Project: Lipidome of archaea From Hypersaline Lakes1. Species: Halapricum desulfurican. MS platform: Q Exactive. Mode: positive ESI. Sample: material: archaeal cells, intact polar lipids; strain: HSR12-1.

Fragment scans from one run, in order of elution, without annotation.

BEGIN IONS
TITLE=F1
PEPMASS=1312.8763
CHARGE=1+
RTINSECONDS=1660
99.036 3
109.029 5
113.000 19
127.039 4
155.011 12
169.026 32
185.172 3
185.197 2
187.037 49
230.983 6
234.978 5
243.028 4
248.992 100
267.004 13
281.040 3
357.015 8
361.008 3
375.024 8
393.035 43
411.045 66
472.862 4
573.098 34
769.432 3
987.474 3
1090.740 3
END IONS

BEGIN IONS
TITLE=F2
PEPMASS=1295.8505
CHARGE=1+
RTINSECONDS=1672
98.985 6
109.029 11
113.000 27
127.039 7
151.016 3
155.011 13
169.026 38
187.037 40
225.017 2
230.982 7
234.977 7
248.992 100
267.003 11
281.042 4
357.014 6
361.009 3
375.023 12
392.985 3
393.035 39
411.045 58
413.811 2
573.097 25
END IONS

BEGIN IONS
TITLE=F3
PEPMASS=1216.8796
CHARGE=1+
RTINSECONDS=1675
98.985 23
109.029 18
127.039 5
155.010 12
173.021 43
225.016 15
243.027 7
263.031 4
281.042 8
299.053 11
317.063 100
335.075 3
443.092 3
479.117 42
884.577 2
995.401 2
END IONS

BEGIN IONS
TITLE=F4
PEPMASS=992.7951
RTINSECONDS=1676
85.102 22
116.122 13
209.018 20
270.974 59
288.986 100
462.352 16
583.427 16
609.123 17
745.738 17
773.666 18
974.039 18
END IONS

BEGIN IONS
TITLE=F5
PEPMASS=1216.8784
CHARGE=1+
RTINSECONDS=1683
98.985 26
109.029 19
111.865 2
123.029 2
127.039 7
155.010 12
173.021 40
187.863 4
187.883 8
187.898 3
225.016 11
243.027 8
281.042 6
299.053 9
317.063 100
335.073 3
443.094 3
479.117 35
961.586 3
1062.596 3
END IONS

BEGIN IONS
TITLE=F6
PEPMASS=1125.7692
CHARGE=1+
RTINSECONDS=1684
185.157 3
401.308 5
710.548 3
755.659 100
756.659 6
878.752 3
917.706 33
980.127 3
1079.766 14
1125.770 35
END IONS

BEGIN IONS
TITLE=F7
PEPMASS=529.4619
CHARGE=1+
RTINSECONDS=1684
57.071 20
57.964 4
71.086 8
85.102 9
161.097 47
185.003 11
185.016 7
203.107 28
217.158 7
219.175 34
231.177 7
235.169 33
259.169 16
265.735 6
265.794 5
283.112 5
297.119 7
299.707 5
392.259 6
417.332 7
487.450 29
529.462 100
END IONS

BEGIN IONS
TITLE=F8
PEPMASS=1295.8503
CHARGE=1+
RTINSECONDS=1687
98.985 5
109.029 6
113.000 20
155.011 11
169.026 33
187.037 40
230.982 9
248.992 100
267.004 11
281.041 6
322.833 4
357.014 5
375.024 11
393.035 38
411.045 52
573.101 20
END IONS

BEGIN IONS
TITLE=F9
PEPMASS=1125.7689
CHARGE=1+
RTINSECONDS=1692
186.112 15
233.180 4
306.185 4
401.309 5
640.884 5
755.659 100
886.931 4
917.705 30
996.994 5
1079.754 16
1125.769 27
END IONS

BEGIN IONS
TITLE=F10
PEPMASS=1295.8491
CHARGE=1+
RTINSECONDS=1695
98.984 4
109.029 6
113.000 21
127.039 7
155.011 9
169.026 33
187.037 42
197.034 3
230.982 7
234.977 9
248.993 100
267.003 13
281.043 5
357.011 7
375.023 14
393.035 35
411.045 46
424.453 4
486.751 3
555.092 4
573.098 25
END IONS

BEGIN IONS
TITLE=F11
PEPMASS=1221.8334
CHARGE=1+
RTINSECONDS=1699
185.105 2
185.122 2
185.143 3
339.049 4
501.102 3
553.947 2
557.404 5
650.425 2
711.981 3
719.457 5
781.416 2
873.460 28
905.778 15
942.219 2
1067.829 10
1221.835 100
END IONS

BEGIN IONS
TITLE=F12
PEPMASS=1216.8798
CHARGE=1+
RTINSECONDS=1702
98.985 18
109.029 13
127.039 5
155.011 11
173.021 39
225.016 14
243.027 7
263.031 4
281.042 6
299.052 10
317.063 100
335.075 3
443.095 2
479.116 33
689.427 7
END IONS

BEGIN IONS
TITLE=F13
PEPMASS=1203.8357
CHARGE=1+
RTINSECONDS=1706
95.086 4
109.053 3
109.102 4
110.060 3
123.117 3
126.055 12
135.117 2
149.132 3
151.063 4
152.071 27
163.149 3
168.066 3
190.017 18
191.001 7
208.028 51
232.027 5
250.038 81
268.049 100
919.752 3
END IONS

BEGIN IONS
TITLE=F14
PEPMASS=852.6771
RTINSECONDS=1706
59.994 3
72.903 3
88.009 3
88.898 3
98.985 9
109.029 6
155.010 3
173.021 17
225.017 4
243.027 3
317.066 17
318.069 6
410.065 3
604.588 4
661.919 3
852.677 100
END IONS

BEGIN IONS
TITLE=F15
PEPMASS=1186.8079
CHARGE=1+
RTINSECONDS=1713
87.904 4
110.081 5
149.133 5
151.148 5
152.071 12
185.089 5
190.017 12
208.028 19
229.201 5
250.038 57
268.049 100
683.015 7
710.561 6
789.523 8
919.770 56
1024.380 6
1032.049 5
1186.797 7
END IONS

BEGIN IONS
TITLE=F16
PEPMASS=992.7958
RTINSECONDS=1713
68.982 17
187.859 38
187.878 62
224.125 17
270.975 50
288.984 100
325.032 17
548.570 19
571.948 25
640.292 20
745.742 19
898.009 20
END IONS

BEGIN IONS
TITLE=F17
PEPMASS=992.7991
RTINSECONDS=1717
80.073 14
83.869 16
180.995 13
185.197 22
185.214 18
200.058 14
270.975 32
288.985 100
358.405 15
950.350 17
END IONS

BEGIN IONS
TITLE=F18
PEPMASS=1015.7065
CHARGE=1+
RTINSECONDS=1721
96.066 3
185.804 13
238.018 3
267.701 3
292.957 35
308.972 4
711.668 4
1015.708 100
END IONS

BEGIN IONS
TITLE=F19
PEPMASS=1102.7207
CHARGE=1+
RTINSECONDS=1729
81.071 3
92.933 2
112.051 100
155.011 3
168.129 2
203.945 3
208.071 7
208.949 2
280.706 3
368.353 15
496.932 3
687.497 3
711.704 4
996.824 3
1102.716 20
END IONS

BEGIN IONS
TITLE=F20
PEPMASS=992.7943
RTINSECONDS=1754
88.065 19
109.967 17
130.063 18
181.029 18
227.794 19
270.974 34
288.985 100
306.241 22
711.799 25
758.019 21
894.863 24
962.073 21
END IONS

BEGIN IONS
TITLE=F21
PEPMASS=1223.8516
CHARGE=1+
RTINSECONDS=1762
125.838 1
131.913 1
176.993 2
185.980 2
185.999 3
200.920 1
271.146 1
339.047 1
409.049 1
495.147 1
501.097 4
697.890 1
722.261 1
782.245 1
907.793 14
910.661 1
949.806 1
1069.845 14
1131.788 4
1176.699 1
1223.851 100
END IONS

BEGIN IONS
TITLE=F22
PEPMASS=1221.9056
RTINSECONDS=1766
98.985 39
102.986 4
108.026 4
109.029 22
155.010 17
173.021 60
174.025 10
175.025 6
185.036 4
225.016 28
243.026 7
263.031 5
281.045 6
282.047 5
299.052 16
300.056 6
301.057 5
317.063 100
317.095 4
318.067 48
319.068 35
343.340 5
393.367 4
479.117 23
480.118 23
481.120 16
643.807 4
890.123 5
END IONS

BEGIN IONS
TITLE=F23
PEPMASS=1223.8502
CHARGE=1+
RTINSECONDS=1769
176.992 2
339.046 2
501.099 3
907.793 15
908.793 1
949.797 1
1069.847 14
1070.849 1
1131.802 4
1149.823 1
1223.851 100
END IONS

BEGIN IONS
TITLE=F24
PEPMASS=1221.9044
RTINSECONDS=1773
98.985 37
109.029 24
110.032 5
127.039 10
155.011 19
156.014 2
157.015 3
173.021 55
174.024 9
175.025 6
197.021 2
225.016 19
226.019 6
243.027 10
263.032 3
281.042 10
299.052 14
300.056 5
301.058 4
317.063 100
318.067 45
319.068 33
320.069 4
479.117 25
480.121 18
481.121 22
482.123 5
638.595 2
END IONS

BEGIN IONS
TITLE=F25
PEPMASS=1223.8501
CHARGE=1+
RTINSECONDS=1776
176.992 2
339.046 2
409.051 1
501.099 3
907.794 16
908.788 1
949.795 1
1069.847 15
1070.840 1
1131.801 4
1149.792 1
1223.851 100
END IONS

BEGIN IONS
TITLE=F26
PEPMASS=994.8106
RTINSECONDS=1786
70.919 29
71.086 91
85.102 100
91.091 33
93.055 43
121.933 29
209.020 42
288.985 88
304.193 38
373.368 77
457.294 31
653.674 77
711.287 48
END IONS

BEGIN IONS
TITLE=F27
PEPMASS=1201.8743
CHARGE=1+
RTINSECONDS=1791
98.985 29
109.029 25
127.039 8
131.951 5
155.011 17
173.021 52
185.173 8
185.189 11
185.208 5
223.137 5
225.016 18
243.027 11
249.160 5
263.032 6
281.042 10
299.053 13
317.064 100
338.343 10
339.347 12
479.116 28
997.867 5
END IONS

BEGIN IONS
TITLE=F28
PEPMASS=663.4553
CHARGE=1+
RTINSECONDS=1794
50.012 6
57.911 4
59.984 5
101.096 5
125.159 5
185.023 8
185.039 6
185.060 7
439.204 24
495.267 100
551.329 71
607.392 82
663.453 70
END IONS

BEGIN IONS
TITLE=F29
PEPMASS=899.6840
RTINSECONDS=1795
75.068 3
241.954 4
355.288 10
355.970 4
446.960 4
691.628 52
709.632 17
793.654 8
853.677 6
899.687 100
END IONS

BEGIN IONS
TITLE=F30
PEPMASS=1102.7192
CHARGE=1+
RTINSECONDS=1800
100.980 3
112.051 100
145.885 3
208.072 13
239.077 3
1102.720 21
END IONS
